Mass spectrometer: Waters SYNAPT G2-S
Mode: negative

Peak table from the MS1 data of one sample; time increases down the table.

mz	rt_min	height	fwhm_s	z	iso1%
459.224	6.04	8.0e2	5	-	-
435.170	6.07	2.3e3	4	-	-
387.165	6.07	1.7e3	6	-	-
435.054	6.07	1.1e3	7	-	-
437.866	6.09	1.5e3	7	-	-
435.223	6.09	1.1e3	7	-	-
434.831	6.09	1.1e3	4	-	-
507.150	6.09	1.0e3	7	-	-
435.255	6.09	1.0e3	7	-	-
437.966	6.09	8.9e2	11	-	-
685.031	6.09	6.7e2	4	-	-
441.214	6.09	5.4e2	9	-	-
213.112	6.11	3.4e3	3	-	-
439.025	6.11	2.5e3	6	-	-
690.153	6.11	2.3e3	4	-	-
438.809	6.11	2.1e3	6	3	71
689.899	6.11	1.5e3	9	-	-
438.685	6.11	1.3e3	6	-	-
438.726	6.11	1.3e3	5	-	-
438.881	6.11	1.3e3	6	-	-
438.869	6.11	1.2e3	7	-	-
434.960	6.11	1.1e3	5	-	-
438.757	6.11	1.1e3	11	-	-
438.152	6.11	1.0e3	4	-	-
437.877	6.11	8.0e2	8	-	-
438.588	6.11	7.8e2	4	-	-
438.020	6.11	6.5e2	8	-	-
437.760	6.11	6.4e2	6	-	-
441.036	6.11	5.4e2	8	-	-
909.085	6.11	5.1e2	7	3	198
689.072	6.11	4.4e2	7	-	-
438.004	6.12	2.0e3	5	-	-
439.074	6.12	1.9e3	5	3	43
438.043	6.12	1.9e3	5	-	-
438.979	6.12	1.7e3	6	-	-
439.046	6.12	1.7e3	5	-	-
438.952	6.12	1.6e3	6	3	78
438.787	6.12	1.4e3	6	3	98
438.742	6.12	1.3e3	8	-	-
438.170	6.12	1.2e3	7	-	-
909.401	6.12	1.1e3	5	-	-
438.278	6.12	1.1e3	5	-	-
437.823	6.12	1.0e3	9	-	-
910.064	6.12	9.6e2	5	-	-
690.302	6.12	9.3e2	9	3	94
909.099	6.12	8.6e2	6	2	128
438.086	6.12	8.5e2	8	-	-
689.942	6.12	8.0e2	7	2	77
909.040	6.12	7.7e2	6	2	111
689.123	6.12	7.6e2	4	1	60
909.202	6.12	7.5e2	6	3	114
437.808	6.12	7.3e2	9	-	-
690.729	6.12	6.7e2	8	-	-
688.544	6.12	6.6e2	4	-	-
909.446	6.12	6.6e2	5	3	134
688.522	6.12	6.6e2	7	-	-
909.372	6.12	5.7e2	7	-	-
437.773	6.12	5.7e2	11	-	-
688.611	6.12	5.4e2	7	-	-
439.165	6.14	2.0e3	7	-	-
438.849	6.14	2.0e3	3	3	97
437.977	6.14	1.9e3	7	-	-
438.118	6.14	1.9e3	7	-	-
439.234	6.14	1.6e3	6	-	-
438.028	6.14	1.6e3	3	3	42
439.087	6.14	1.5e3	8	-	-
438.060	6.14	1.5e3	6	-	-
439.104	6.14	1.5e3	5	-	-
437.890	6.14	1.5e3	6	3	82
439.374	6.14	1.2e3	7	-	-
438.188	6.14	1.0e3	5	2	64
909.180	6.14	1.0e3	7	3	101
690.597	6.14	9.9e2	7	-	-
439.275	6.14	9.4e2	5	-	-
437.845	6.14	8.9e2	5	-	-
909.935	6.14	8.9e2	5	-	-
439.193	6.14	8.8e2	8	-	-
909.828	6.14	7.5e2	7	-	-
690.553	6.14	7.2e2	6	-	-
437.716	6.14	6.9e2	5	-	-
690.356	6.14	6.8e2	6	-	-
690.522	6.14	6.0e2	6	-	-
910.032	6.14	5.9e2	6	-	-
908.958	6.14	5.8e2	7	3	175
438.133	6.16	1.3e3	8	-	-
437.937	6.16	1.2e3	9	-	-
438.968	6.16	1.2e3	6	3	61
439.112	6.16	1.2e3	8	-	-
439.324	6.16	1.1e3	5	-	-
439.220	6.16	1.0e3	7	-	-
688.777	6.16	9.1e2	6	-	-
690.113	6.16	9.0e2	5	-	-
909.340	6.16	8.9e2	8	-	-
439.360	6.16	8.7e2	6	-	-
688.664	6.16	8.6e2	6	-	-
438.653	6.16	8.3e2	4	-	-
688.973	6.16	8.0e2	7	-	-
439.205	6.16	7.4e2	8	-	-
688.503	6.16	7.2e2	7	-	-
688.701	6.16	6.9e2	8	-	-
688.233	6.16	6.6e2	7	2	98
698.817	6.16	6.4e2	8	-	-
910.157	6.16	5.5e2	5	-	-
689.292	6.16	4.5e2	5	2	120
439.340	6.18	1.0e3	7	-	-
698.307	6.18	9.9e2	8	-	-
909.803	6.18	8.6e2	8	-	-
909.578	6.18	5.7e2	4	-	-
689.024	6.18	5.6e2	7	-	-
431.228	6.19	3.5e3	5	-	-
381.158	6.19	1.9e3	5	-	-
169.122	6.21	2.6e3	5	-	-
213.113	6.21	2.1e3	4	-	-
254.139	6.21	1.2e3	5	-	-
489.104	6.21	1.0e3	8	1	32
387.165	6.23	2.2e3	7	-	-
193.035	6.23	1.4e3	6	-	-
489.069	6.23	8.5e2	5	-	-
253.050	6.26	2.2e3	9	-	-
401.181	6.26	1.6e3	7	-	-
162.022	6.26	1.1e3	4	-	-
495.224	6.26	7.0e2	6	-	-
255.159	6.27	2.0e3	6	1	15
348.148	6.27	1.8e3	6	-	-
475.123	6.27	1.2e3	5	-	-
445.242	6.27	1.1e3	6	-	-
413.180	6.27	9.7e2	14	-	-
557.132	6.27	9.1e2	19	-	-
217.017	6.27	7.6e2	10	-	-
218.996	6.27	5.8e2	13	-	-
339.041	6.27	5.7e2	8	-	-
407.007	6.27	5.1e2	12	-	-
458.238	6.27	4.8e2	6	-	-
265.143	6.27	2.2e2	8	-	-
371.132	6.29	2.2e3	4	-	-
330.055	6.29	2.2e3	3	-	-
399.165	6.29	1.0e3	3	-	-
349.002	6.31	2.9e3	12	1	25
385.186	6.31	2.6e3	5	-	-
271.155	6.31	2.1e3	6	-	-
475.088	6.31	1.7e3	3	-	-
429.212	6.31	1.2e3	4	-	-
367.049	6.31	6.8e2	14	-	-
417.211	6.31	6.8e2	6	-	-
204.980	6.31	4.8e2	14	-	-
284.150	6.31	4.1e2	15	-	-
421.240	6.31	3.5e2	7	-	-
541.028	6.31	3.1e2	29	-	-
477.102	6.31	3.0e2	6	-	-
473.072	6.32	3.7e3	6	-	-
285.077	6.32	3.3e3	4	-	-
196.097	6.32	1.6e3	4	-	-
375.201	6.32	1.1e3	13	-	-
409.186	6.32	5.5e2	5	-	-
453.178	6.32	3.6e2	12	-	-
179.034	6.32	2.4e2	4	-	-
181.053	6.32	2.3e2	5	-	-
297.170	6.34	2.0e3	5	-	-
333.147	6.34	9.6e2	5	-	-
258.170	6.34	7.1e2	10	-	-
378.158	6.34	5.2e2	11	-	-
403.194	6.34	3.0e2	14	-	-
155.107	6.36	2.8e3	3	-	-
346.169	6.36	1.1e3	5	-	-
433.207	6.36	9.9e2	4	-	-
341.123	6.36	8.8e2	9	-	-
399.201	6.36	7.9e2	5	-	-
240.123	6.36	7.9e2	4	-	-
222.112	6.36	7.0e2	5	-	-
455.192	6.36	6.8e2	5	-	-
525.030	6.36	6.7e2	14	-	-
274.112	6.36	4.8e2	7	-	-
327.145	6.36	3.5e2	12	-	-
525.233	6.38	3.0e3	5	-	-
304.121	6.38	2.6e3	4	-	-
429.176	6.38	1.2e3	11	-	-
162.022	6.38	1.2e3	4	-	-
267.123	6.38	1.1e3	4	-	-
199.996	6.38	5.0e2	11	-	-
299.185	6.38	4.7e2	11	-	-
179.055	6.38	2.5e2	11	-	-
719.312	6.39	2.0e3	7	-	-
393.064	6.39	1.6e3	15	1	29
437.179	6.39	1.2e3	4	-	-
389.181	6.39	8.8e2	14	-	-
229.144	6.39	8.7e2	6	-	-
543.044	6.39	7.7e2	30	-	-
332.150	6.39	7.1e2	12	-	-
235.133	6.39	5.5e2	8	-	-
529.066	6.39	4.6e2	17	-	-
259.995	6.39	3.7e2	10	-	-
321.009	6.39	2.8e2	8	-	-
270.171	6.41	2.2e3	5	-	-
292.122	6.41	1.9e3	6	-	-
348.148	6.41	1.7e3	8	-	-
249.116	6.41	1.6e3	7	-	-
457.207	6.41	1.3e3	7	-	-
163.039	6.41	1.3e3	6	-	-
367.012	6.41	1.0e3	7	-	-
367.175	6.41	8.8e2	10	-	-
389.216	6.41	7.4e2	5	-	-
309.136	6.41	3.1e2	14	-	-
257.081	6.44	3.7e3	7	1	15
431.229	6.44	1.2e3	8	-	-
515.156	6.44	5.0e2	6	-	-
310.163	6.44	3.2e2	9	-	-
214.144	6.44	3.2e2	5	-	-
460.097	6.46	3.7e3	7	-	-
283.060	6.46	3.2e3	3	-	-
212.129	6.46	2.1e3	5	-	-
356.152	6.46	1.7e3	7	1	27
349.165	6.46	1.1e3	16	-	-
392.138	6.46	1.0e3	6	-	-
362.162	6.46	9.5e2	8	-	-
267.121	6.46	8.2e2	7	-	-
297.039	6.46	7.4e2	3	-	-
507.072	6.46	6.4e2	9	-	-
344.153	6.46	6.0e2	22	-	-
421.155	6.46	4.3e2	19	-	-
413.218	6.47	2.9e3	4	1	26
364.179	6.47	1.4e3	7	-	-
135.044	6.47	1.2e3	15	-	-
365.120	6.47	4.3e2	7	-	-
281.174	6.47	2.9e2	14	-	-
465.214	6.47	2.3e2	10	-	-
215.128	6.49	2.8e3	4	-	-
121.029	6.49	1.3e3	14	-	-
512.266	6.49	1.3e3	7	-	-
411.202	6.49	9.3e2	6	-	-
344.028	6.49	6.5e2	10	-	-
321.013	6.49	4.5e2	6	-	-
321.576	6.49	2.8e2	7	-	-
418.226	6.49	2.2e2	8	-	-
681.051	6.51	1.2e3	7	1	29
456.964	6.51	5.8e2	7	-	-
691.188	6.51	5.6e2	5	-	-
295.154	6.51	5.6e2	11	-	-
119.050	6.51	5.5e2	11	-	-
313.164	6.51	4.5e2	9	-	-
321.601	6.51	4.0e2	10	-	-
179.882	6.51	3.6e2	14	-	-
321.767	6.51	3.3e2	8	-	-
321.583	6.51	2.6e2	11	-	-
321.758	6.51	2.0e2	5	-	-
419.228	6.52	3.7e3	4	1	27
385.186	6.52	2.3e3	4	-	-
427.196	6.52	1.8e3	5	1	17
400.999	6.52	1.3e3	6	-	-
512.270	6.52	1.2e3	6	-	-
404.996	6.52	1.1e3	9	-	-
470.185	6.52	1.1e3	6	1	29
389.031	6.52	1.1e3	8	-	-
674.136	6.52	7.9e2	7	-	-
688.152	6.52	7.7e2	8	1	71
397.148	6.52	6.4e2	5	-	-
690.131	6.52	4.6e2	7	-	-
321.456	6.52	4.4e2	7	-	-
379.140	6.52	3.9e2	8	-	-
397.184	6.52	3.4e2	6	-	-
321.669	6.52	2.9e2	9	-	-
683.068	6.52	2.5e2	8	-	-
164.071	6.52	2.0e2	6	-	-
358.133	6.54	3.2e3	4	-	-
643.094	6.54	3.0e3	7	1	28
440.992	6.54	2.7e3	13	1	21
345.148	6.54	2.2e3	5	1	17
660.121	6.54	2.1e3	7	1	34
467.192	6.54	1.9e3	4	-	-
299.055	6.54	1.7e3	6	-	-
495.222	6.54	1.3e3	7	-	-
477.223	6.54	1.0e3	3	-	-
419.010	6.54	7.2e2	11	-	-
475.087	6.54	6.5e2	10	-	-
686.136	6.54	5.8e2	6	-	-
371.207	6.54	5.0e2	10	-	-
284.032	6.54	4.9e2	5	-	-
271.174	6.54	4.6e2	8	-	-
321.674	6.54	4.3e2	9	-	-
321.660	6.54	3.8e2	5	-	-
321.593	6.54	2.9e2	8	-	-
296.617	6.54	2.5e2	10	-	-
379.012	6.56	1.6e3	9	1	25
239.164	6.56	1.3e3	3	-	-
358.999	6.56	7.7e2	10	-	-
275.004	6.56	7.5e2	9	-	-
276.125	6.56	5.7e2	4	-	-
321.641	6.56	5.4e2	8	-	-
388.178	6.56	5.0e2	14	-	-
181.123	6.56	4.5e2	9	-	-
321.719	6.56	4.5e2	9	-	-
445.208	6.56	4.2e2	12	-	-
321.067	6.56	3.6e2	7	2	64
393.192	6.56	3.4e2	12	-	-
297.113	6.56	3.0e2	8	-	-
323.148	6.56	2.9e2	5	-	-
325.039	6.56	2.2e2	7	-	-
147.044	6.56	2.2e2	16	-	-
544.048	6.56	2.2e2	9	-	-
403.233	6.58	2.0e3	5	-	-
245.048	6.58	1.8e3	9	-	-
499.175	6.58	4.8e2	6	-	-
373.258	6.58	3.1e2	7	-	-
413.217	6.59	2.9e3	5	-	-
199.134	6.59	2.4e3	6	-	-
162.022	6.59	1.9e3	6	-	-
455.189	6.59	1.1e3	5	-	-
364.997	6.59	1.1e3	12	-	-
346.170	6.59	9.9e2	15	-	-
451.158	6.59	8.9e2	7	-	-
193.034	6.59	7.9e2	11	-	-
201.022	6.59	6.9e2	9	-	-
257.175	6.59	6.5e2	11	-	-
291.090	6.59	5.1e2	17	-	-
283.191	6.59	4.5e2	12	-	-
236.091	6.59	3.4e2	10	-	-
496.224	6.59	2.6e2	10	-	-
327.181	6.59	2.3e2	7	-	-
269.139	6.62	2.1e3	5	-	-
425.181	6.62	1.9e3	7	-	-
225.113	6.62	1.9e3	4	-	-
266.139	6.62	8.6e2	13	-	-
459.223	6.62	8.1e2	7	-	-
316.121	6.62	8.1e2	6	-	-
249.111	6.62	8.0e2	6	-	-
443.191	6.62	7.1e2	4	-	-
251.128	6.62	6.9e2	5	-	-
268.156	6.62	6.5e2	10	-	-
449.144	6.62	4.0e2	5	-	-
387.103	6.62	3.6e2	9	-	-
270.171	6.64	2.1e3	6	-	-
319.048	6.64	1.1e3	10	-	-
404.173	6.64	7.4e2	9	-	-
165.091	6.64	7.1e2	8	-	-
206.012	6.64	6.6e2	6	-	-
387.166	6.64	4.5e2	5	-	-
314.106	6.64	3.2e2	11	-	-
365.195	6.64	2.5e2	9	-	-
325.202	6.64	2.4e2	21	-	-
271.155	6.66	1.3e3	4	-	-
369.122	6.66	1.2e3	8	-	-
203.082	6.66	4.9e2	7	-	-
514.144	6.66	4.8e2	7	-	-
279.159	6.66	2.5e2	17	-	-
247.102	6.66	2.2e2	9	-	-
149.060	6.67	2.7e3	11	1	12
157.123	6.67	2.1e3	4	-	-
356.153	6.67	1.4e3	7	-	-
209.118	6.67	6.2e2	7	-	-
357.155	6.67	5.7e2	4	-	-
365.160	6.67	5.1e2	3	-	-
273.170	6.67	4.3e2	7	-	-
285.169	6.67	2.4e2	21	-	-
301.202	6.67	2.3e2	11	-	-
412.207	6.67	2.0e2	18	-	-
447.223	6.69	1.2e3	7	-	-
263.129	6.69	8.6e2	3	-	-
267.159	6.69	8.5e2	4	-	-
468.951	6.69	7.3e2	12	-	-
527.047	6.69	6.3e2	10	-	-
720.993	6.69	4.3e2	7	-	-
239.092	6.69	3.4e2	11	-	-
417.212	6.71	2.9e3	4	-	-
222.113	6.71	2.1e3	3	-	-
419.228	6.71	1.3e3	5	-	-
307.032	6.71	9.7e2	7	-	-
245.012	6.71	4.1e2	15	-	-
199.134	6.72	2.1e3	3	-	-
429.213	6.72	1.5e3	4	-	-
265.144	6.72	1.5e3	4	-	-
299.185	6.72	4.6e2	7	-	-
536.249	6.72	3.4e2	7	-	-
347.170	6.72	2.3e2	13	-	-
294.171	6.74	1.1e3	8	-	-
219.105	6.74	1.0e3	3	-	-
352.008	6.74	6.0e2	10	-	-
441.086	6.74	3.7e2	10	-	-
183.138	6.76	6.9e2	10	-	-
499.175	6.76	4.5e2	20	-	-
539.247	6.76	3.8e2	10	-	-
445.243	6.76	3.3e2	15	-	-
521.165	6.76	2.0e2	12	-	-
403.232	6.78	3.8e3	5	1	19
268.155	6.78	1.8e3	5	-	-
345.154	6.78	1.5e3	9	-	-
288.090	6.78	9.2e2	7	-	-
438.973	6.78	2.8e2	11	-	-
279.124	6.78	2.7e2	14	-	-
555.118	6.78	2.5e2	11	-	-
287.023	6.78	2.0e2	11	-	-
362.153	6.78	2.0e2	8	-	-
212.129	6.80	3.3e3	5	-	-
429.176	6.80	2.1e3	4	-	-
363.147	6.80	1.1e3	6	-	-
370.983	6.80	9.5e2	8	-	-
243.032	6.80	7.0e2	12	-	-
411.075	6.80	5.1e2	8	-	-
409.182	6.80	4.3e2	13	-	-
257.081	6.82	2.3e3	7	-	-
415.232	6.82	2.0e3	5	-	-
381.191	6.82	8.1e2	15	-	-
